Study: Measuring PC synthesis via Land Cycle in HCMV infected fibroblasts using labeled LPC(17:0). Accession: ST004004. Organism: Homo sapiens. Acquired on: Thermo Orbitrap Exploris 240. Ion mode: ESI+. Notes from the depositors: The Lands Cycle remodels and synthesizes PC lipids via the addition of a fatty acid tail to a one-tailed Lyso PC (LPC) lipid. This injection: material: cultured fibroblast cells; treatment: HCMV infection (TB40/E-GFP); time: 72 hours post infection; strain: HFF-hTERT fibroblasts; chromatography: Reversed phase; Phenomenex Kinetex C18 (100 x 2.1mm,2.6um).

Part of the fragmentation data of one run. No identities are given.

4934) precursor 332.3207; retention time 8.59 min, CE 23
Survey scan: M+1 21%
BIG PEAKS (50-100%): [332.3207]
SMALL PEAKS (0-15%): [57.0697 271.2626 71.0854 227.2321 232.8793 325.3108 52.0017 90.1195 119.8929 290.8891]

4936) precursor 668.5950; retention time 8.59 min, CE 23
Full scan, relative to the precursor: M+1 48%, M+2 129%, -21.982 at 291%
BIG PEAKS (50-100%): [668.5948]

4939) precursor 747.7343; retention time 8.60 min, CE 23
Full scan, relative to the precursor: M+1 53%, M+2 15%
BIG PEAKS (50-100%): [184.0733]
SMALL PEAKS (0-15%): [185.0768 385.2744 606.5908 617.5095 563.5026 364.2609 601.9036 613.1559 93.0859]

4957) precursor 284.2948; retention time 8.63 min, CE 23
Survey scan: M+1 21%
BIG PEAKS (50-100%): [284.2946]

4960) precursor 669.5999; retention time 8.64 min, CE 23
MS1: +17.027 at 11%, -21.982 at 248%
BIG PEAKS (50-100%): [669.5980]
SMALL PEAKS (0-15%): [643.4761 488.8562 168.1890 145.9732 113.0137 645.5917 383.4491 370.1806 547.3883 548.7147]

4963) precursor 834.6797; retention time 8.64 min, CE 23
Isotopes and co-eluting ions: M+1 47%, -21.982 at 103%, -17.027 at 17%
BIG PEAKS (50-100%): [834.6783]
SMALL PEAKS (0-15%): [184.0732 747.4890]

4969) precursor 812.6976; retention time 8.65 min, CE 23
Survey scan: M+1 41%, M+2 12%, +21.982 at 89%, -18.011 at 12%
BIG PEAKS (50-100%): [184.0732]
MID-SIZE PEAKS (15-50%): [633.6366 795.6888]
SMALL PEAKS (0-15%): [615.6259 264.2684 278.2841 265.2719 279.2873 632.6329 673.6127 207.9981 603.6277 617.6416 185.0768 614.6216]

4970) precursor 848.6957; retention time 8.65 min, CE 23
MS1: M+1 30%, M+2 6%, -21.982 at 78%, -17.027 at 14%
BIG PEAKS (50-100%): [848.6953]
MID-SIZE PEAKS (15-50%): [184.0732]
SMALL PEAKS (0-15%): [790.6090 185.0769 102.1274 707.5956 666.6168 164.0084 805.5737 789.5757 202.0888]

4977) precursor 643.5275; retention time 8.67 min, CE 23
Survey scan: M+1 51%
BIG PEAKS (50-100%): [643.5262]
SMALL PEAKS (0-15%): [454.3978 344.3204 482.4284 361.2717 608.5673 102.1276 426.3651]

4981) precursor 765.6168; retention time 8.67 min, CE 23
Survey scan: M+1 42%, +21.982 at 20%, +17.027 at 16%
BIG PEAKS (50-100%): [184.0732]
MID-SIZE PEAKS (15-50%): [765.6168]
SMALL PEAKS (0-15%): [102.1277 664.4612]

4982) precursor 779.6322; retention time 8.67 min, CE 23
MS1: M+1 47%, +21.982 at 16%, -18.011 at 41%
BIG PEAKS (50-100%): [184.0732]
MID-SIZE PEAKS (15-50%): [779.6306]
SMALL PEAKS (0-15%): [737.5476 185.0768 655.6190]

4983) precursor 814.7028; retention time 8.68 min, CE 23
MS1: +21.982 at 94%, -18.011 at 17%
BIG PEAKS (50-100%): [184.0732]
MID-SIZE PEAKS (15-50%): [673.6124]
SMALL PEAKS (0-15%): [796.6922 634.6402 185.0767 265.2719 264.2685 616.6305 278.2844 629.5500 633.6371 279.2879 615.6284 674.6196 266.2752 604.6287 86.0964 632.6312]

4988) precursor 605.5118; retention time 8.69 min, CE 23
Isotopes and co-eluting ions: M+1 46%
BIG PEAKS (50-100%): [605.5099]

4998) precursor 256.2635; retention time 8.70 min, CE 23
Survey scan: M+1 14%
BIG PEAKS (50-100%): [256.2633]
SMALL PEAKS (0-15%): [256.1859]

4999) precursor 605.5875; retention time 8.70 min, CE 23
BIG PEAKS (50-100%): [605.5100]

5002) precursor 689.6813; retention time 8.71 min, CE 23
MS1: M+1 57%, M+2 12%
BIG PEAKS (50-100%): [325.2740 363.1815 326.2775 605.5080 107.9668 203.7879 363.2872 288.7519 93.9065 608.7396 552.4612 154.1294 136.1449 609.6453 312.2629 338.3477]

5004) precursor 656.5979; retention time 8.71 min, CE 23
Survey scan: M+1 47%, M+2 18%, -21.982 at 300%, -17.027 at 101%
BIG PEAKS (50-100%): [656.5943]
SMALL PEAKS (0-15%): [656.5338]

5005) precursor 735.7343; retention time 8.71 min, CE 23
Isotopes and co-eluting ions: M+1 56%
BIG PEAKS (50-100%): [184.0733]
MID-SIZE PEAKS (15-50%): [605.5118 689.4650 185.0777]
SMALL PEAKS (0-15%): [606.5183 564.4948 116.8416 543.0836 657.3109 568.0640 299.9912 79.1003 121.0016 539.9540 256.3196 295.8665]

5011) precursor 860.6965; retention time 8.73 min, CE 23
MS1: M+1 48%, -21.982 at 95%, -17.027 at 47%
BIG PEAKS (50-100%): [860.6942]
SMALL PEAKS (0-15%): [184.0732 675.6301 773.5017]

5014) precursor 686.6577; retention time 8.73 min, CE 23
BIG PEAKS (50-100%): [431.0869]
MID-SIZE PEAKS (15-50%): [430.0894 429.0888 357.0671 361.0260 356.0697 355.0694 359.0279 432.0883 221.0842]
SMALL PEAKS (0-15%): [360.0288 239.0945 202.0659 102.1275 358.0685 225.0429 343.0164 299.0625 130.1097 221.0709 588.5020 341.0199]

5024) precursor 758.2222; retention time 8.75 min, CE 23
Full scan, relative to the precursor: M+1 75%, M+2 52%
BIG PEAKS (50-100%): [184.0733 299.0616]
MID-SIZE PEAKS (15-50%): [381.3366 429.0881 503.1080 415.0363 355.0702 281.0514 359.0287]
SMALL PEAKS (0-15%): [378.2769 221.0846 239.0954 395.3521 367.3211 149.0451 167.0559 225.0433 339.2894 341.0183 102.1280 295.1040 758.2217]

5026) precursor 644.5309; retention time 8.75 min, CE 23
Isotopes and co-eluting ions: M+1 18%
BIG PEAKS (50-100%): [644.5311]
SMALL PEAKS (0-15%): [341.3050 605.2601 130.8973 322.7267 468.2494 287.2369 430.1730 528.8280 181.8423]

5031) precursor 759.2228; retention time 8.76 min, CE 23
BIG PEAKS (50-100%): [184.0733]
MID-SIZE PEAKS (15-50%): [299.0617 381.3365]
SMALL PEAKS (0-15%): [504.1076 430.0891 300.0618 429.0896 355.0705 359.0290 356.0707 415.0371 281.0520 378.2776 416.0374 503.1081 239.0953 382.3406 367.3216 360.0286 395.3521 339.2902 102.1277]

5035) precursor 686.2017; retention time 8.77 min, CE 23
BIG PEAKS (50-100%): [431.0860]
MID-SIZE PEAKS (15-50%): [429.0891 357.0670 355.0695 667.6426 430.0898 359.0291 360.0305 361.0264]
SMALL PEAKS (0-15%): [356.0707 221.0845 239.0943 225.0426 649.6319 202.0657 668.6477 73.0468 341.0204 491.0537 686.2013 301.0587 513.4874]

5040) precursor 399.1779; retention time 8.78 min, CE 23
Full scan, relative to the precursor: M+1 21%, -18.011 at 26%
BIG PEAKS (50-100%): [399.1778]
SMALL PEAKS (0-15%): [134.1175 380.3521 116.1069 202.0657 381.3557]

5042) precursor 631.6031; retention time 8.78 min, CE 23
BIG PEAKS (50-100%): [596.5656 344.3211]
MID-SIZE PEAKS (15-50%): [332.3212]

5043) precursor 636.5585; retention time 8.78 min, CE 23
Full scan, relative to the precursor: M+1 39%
BIG PEAKS (50-100%): [636.5575]

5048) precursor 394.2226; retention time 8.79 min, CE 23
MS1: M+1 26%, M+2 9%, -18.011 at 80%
BIG PEAKS (50-100%): [60.9966 68.9209 115.0153 149.1356 331.8734 297.6993 372.2111]

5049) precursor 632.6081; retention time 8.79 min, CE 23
BIG PEAKS (50-100%): [597.5688]

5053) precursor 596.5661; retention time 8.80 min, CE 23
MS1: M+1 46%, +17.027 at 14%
BIG PEAKS (50-100%): [596.5602]
SMALL PEAKS (0-15%): [265.2527 83.0854 97.1010 253.2534 95.0855 109.1012 71.0855 81.0700 340.3570 135.1167 85.1011 69.0699]

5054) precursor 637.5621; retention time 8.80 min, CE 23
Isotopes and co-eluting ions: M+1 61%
BIG PEAKS (50-100%): [637.5612]
SMALL PEAKS (0-15%): [636.5582]

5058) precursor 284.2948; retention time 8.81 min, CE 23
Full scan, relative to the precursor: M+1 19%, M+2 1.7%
BIG PEAKS (50-100%): [284.2946]

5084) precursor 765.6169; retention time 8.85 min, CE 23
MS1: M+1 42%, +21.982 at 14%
BIG PEAKS (50-100%): [184.0733]
MID-SIZE PEAKS (15-50%): [765.6148]
SMALL PEAKS (0-15%): [102.1277 664.4528 103.1309]

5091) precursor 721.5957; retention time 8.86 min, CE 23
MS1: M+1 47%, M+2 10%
BIG PEAKS (50-100%): [721.5941]
SMALL PEAKS (0-15%): [184.0731]

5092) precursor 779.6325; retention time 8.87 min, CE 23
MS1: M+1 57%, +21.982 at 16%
BIG PEAKS (50-100%): [184.0732]
MID-SIZE PEAKS (15-50%): [779.6292]
SMALL PEAKS (0-15%): [655.6221 594.5475 721.5945 185.0767]

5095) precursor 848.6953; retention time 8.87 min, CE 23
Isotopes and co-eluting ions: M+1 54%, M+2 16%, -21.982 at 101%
BIG PEAKS (50-100%): [848.6942]
SMALL PEAKS (0-15%): [184.0732]

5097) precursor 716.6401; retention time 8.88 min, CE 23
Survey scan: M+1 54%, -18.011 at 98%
BIG PEAKS (50-100%): [339.2895 184.0733 681.6039 648.5258]
MID-SIZE PEAKS (15-50%): [341.3050 202.0887 378.2743 267.2688 415.3419 648.8094 555.6262 190.0022]

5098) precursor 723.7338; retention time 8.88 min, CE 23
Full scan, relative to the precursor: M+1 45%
BIG PEAKS (50-100%): [184.0733 361.2739 664.4575 582.5467]
MID-SIZE PEAKS (15-50%): [604.6024 664.2896 139.0641 437.7099 297.9173 568.1212 103.8994]

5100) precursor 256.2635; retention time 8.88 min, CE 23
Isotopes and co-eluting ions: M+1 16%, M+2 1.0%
BIG PEAKS (50-100%): [256.2633]

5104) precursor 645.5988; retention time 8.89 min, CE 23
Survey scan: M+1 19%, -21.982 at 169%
BIG PEAKS (50-100%): [645.5979]
SMALL PEAKS (0-15%): [278.2838]

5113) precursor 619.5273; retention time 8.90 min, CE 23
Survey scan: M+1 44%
BIG PEAKS (50-100%): [619.5278]

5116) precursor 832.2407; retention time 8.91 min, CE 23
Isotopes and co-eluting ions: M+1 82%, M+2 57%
BIG PEAKS (50-100%): [355.0700 356.0704]
MID-SIZE PEAKS (15-50%): [299.0617 184.0733 239.0947 221.0844 300.0623]
SMALL PEAKS (0-15%): [430.0897 281.0505 429.0888 416.0369 415.0370 359.0284 692.6599 225.0430 504.1085 149.0450 360.0297 167.0555 222.0851 503.1082 240.0967]

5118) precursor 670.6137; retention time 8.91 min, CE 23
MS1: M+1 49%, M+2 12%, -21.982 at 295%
BIG PEAKS (50-100%): [670.6098]

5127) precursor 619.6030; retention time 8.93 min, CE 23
BIG PEAKS (50-100%): [619.5268]

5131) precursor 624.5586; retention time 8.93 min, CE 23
BIG PEAKS (50-100%): [340.3572 311.2943]

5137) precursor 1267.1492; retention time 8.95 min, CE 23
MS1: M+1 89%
BIG PEAKS (50-100%): [670.6105]
SMALL PEAKS (0-15%): [671.6141 619.5266]

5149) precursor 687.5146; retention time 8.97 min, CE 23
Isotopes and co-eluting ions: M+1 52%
BIG PEAKS (50-100%): [619.5270]
MID-SIZE PEAKS (15-50%): [687.5142]
SMALL PEAKS (0-15%): [431.0871 432.0880 430.0889 357.0679 620.5311 264.2686 362.0266 90.9767 359.0297 355.0703 361.0256 429.0898 335.2569 356.0706 579.1990 360.0282 627.9905 358.0670 653.5545 222.0863]

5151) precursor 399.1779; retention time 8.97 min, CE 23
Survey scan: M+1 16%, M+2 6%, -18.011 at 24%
BIG PEAKS (50-100%): [399.1776]
SMALL PEAKS (0-15%): [134.1172 116.1070 381.3560 127.1115 380.3529 101.9983 57.0698 326.7845 55.9425 245.2997 68.9480 312.9625]

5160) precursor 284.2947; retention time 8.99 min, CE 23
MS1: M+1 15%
BIG PEAKS (50-100%): [284.2946]

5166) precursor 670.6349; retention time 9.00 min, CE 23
BIG PEAKS (50-100%): [481.4261 509.4558 453.3950 102.1276 425.3626]

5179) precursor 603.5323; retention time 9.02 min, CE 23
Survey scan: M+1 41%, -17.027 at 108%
BIG PEAKS (50-100%): [603.5318]

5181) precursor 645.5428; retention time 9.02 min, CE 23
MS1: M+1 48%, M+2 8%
BIG PEAKS (50-100%): [645.5422]

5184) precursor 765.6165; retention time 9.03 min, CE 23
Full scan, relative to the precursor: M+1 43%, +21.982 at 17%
BIG PEAKS (50-100%): [184.0733]
MID-SIZE PEAKS (15-50%): [765.6178]
SMALL PEAKS (0-15%): [102.1276 664.4570 185.0769 103.1311 608.3934 86.0965]

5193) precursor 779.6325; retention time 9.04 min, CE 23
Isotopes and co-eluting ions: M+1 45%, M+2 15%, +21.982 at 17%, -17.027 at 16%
BIG PEAKS (50-100%): [184.0732]
MID-SIZE PEAKS (15-50%): [779.6309]
SMALL PEAKS (0-15%): [655.6205 594.5493]

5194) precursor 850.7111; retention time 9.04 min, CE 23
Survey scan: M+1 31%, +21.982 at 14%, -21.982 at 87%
BIG PEAKS (50-100%): [850.7112]
SMALL PEAKS (0-15%): [184.0733 792.6243 791.5967 102.1277 782.5676 185.0769 164.0079 824.3972 147.9011 259.9713 248.8485 668.6326 239.8697]

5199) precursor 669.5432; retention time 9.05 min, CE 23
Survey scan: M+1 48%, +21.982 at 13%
BIG PEAKS (50-100%): [669.5425]
SMALL PEAKS (0-15%): [651.6467 650.6429 481.4260 633.6368 300.2897 453.3906 645.5920 282.2792 509.4579 301.2924 283.2825 85.8815 266.9033 226.9264 267.1908 111.1364]

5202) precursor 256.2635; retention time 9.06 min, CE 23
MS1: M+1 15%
BIG PEAKS (50-100%): [256.2631]
SMALL PEAKS (0-15%): [256.1862]

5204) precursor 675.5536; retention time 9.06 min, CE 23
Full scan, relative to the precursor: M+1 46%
BIG PEAKS (50-100%): [675.5529]
SMALL PEAKS (0-15%): [657.6367 262.2530]

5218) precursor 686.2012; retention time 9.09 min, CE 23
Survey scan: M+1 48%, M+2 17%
BIG PEAKS (50-100%): [431.0870]
MID-SIZE PEAKS (15-50%): [429.0881 430.0887 357.0683 355.0700 361.0253 359.0292 356.0701 221.0845]
SMALL PEAKS (0-15%): [686.2045 239.0947 360.0301 225.0430 343.0156 281.0519 491.0513 587.5067 210.9458 299.0619 234.9215 179.1746 231.9459]

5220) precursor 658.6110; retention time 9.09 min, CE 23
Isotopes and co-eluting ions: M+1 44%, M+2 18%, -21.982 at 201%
BIG PEAKS (50-100%): [658.6104]

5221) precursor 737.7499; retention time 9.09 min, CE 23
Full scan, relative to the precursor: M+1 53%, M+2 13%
BIG PEAKS (50-100%): [184.0731]
MID-SIZE PEAKS (15-50%): [229.8495 177.9874 441.7016 361.2791]
SMALL PEAKS (0-15%): [477.2605 572.1800]

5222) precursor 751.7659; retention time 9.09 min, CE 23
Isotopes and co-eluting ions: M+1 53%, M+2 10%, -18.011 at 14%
BIG PEAKS (50-100%): [184.0733]
SMALL PEAKS (0-15%): [88.1122 361.2742 102.1277 185.0774 362.7502 176.1347 295.6808]

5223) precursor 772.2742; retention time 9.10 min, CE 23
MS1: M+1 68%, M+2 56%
BIG PEAKS (50-100%): [184.0732 295.1031 221.0843 369.1221 239.0948]
MID-SIZE PEAKS (15-50%): [225.0428 299.0618]
SMALL PEAKS (0-15%): [149.0452 313.1143 281.0517 167.0557 355.0698 102.1280 685.6962 434.1652 506.3701 633.8015 84.9447 159.0282 343.7233 675.1077 597.7905]
